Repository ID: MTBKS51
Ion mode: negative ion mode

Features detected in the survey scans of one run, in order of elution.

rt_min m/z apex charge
17.45 1130.845 3.7e1 -
17.45 1267.883 3.5e1 -
17.45 715.516 3.3e1 -
17.45 409.281 2.7e1 -
17.46 807.634 4.3e1 -
17.46 783.481 3.4e1 -
17.46 1168.836 2.7e1 -
17.46 575.450 2.3e1 -
17.46 263.175 2.0e1 -
17.47 200.862 6.7e1 -
17.47 993.742 5.8e1 -
17.47 1226.890 5.4e1 -
17.47 1143.836 4.9e1 -
17.47 1177.857 4.5e1 -
17.47 860.612 4.2e1 -
17.47 818.560 3.9e1 -
17.47 199.857 3.9e1 -
17.47 988.786 3.2e1 -
17.47 1209.890 3.0e1 -
17.47 960.739 2.5e1 -
17.47 881.663 2.4e1 -
17.48 1163.872 7.5e1 -
17.48 1059.802 5.7e1 1
17.48 1103.857 5.3e1 -
17.48 1037.773 4.9e1 -
17.48 1067.783 4.9e1 -
17.48 914.703 4.2e1 -
17.48 1440.011 3.6e1 -
17.48 1352.017 3.5e1 -
17.49 1225.909 6.5e1 -
17.49 995.783 5.2e1 -
17.49 1008.754 4.6e1 -
17.49 1196.879 3.8e1 -
17.49 689.496 2.2e1 -
17.50 809.507 7.5e1 -
17.50 1014.789 6.8e1 -
17.50 613.449 6.3e1 -
17.50 945.691 5.6e1 -
17.50 485.294 4.7e1 -
17.50 438.347 4.3e1 -
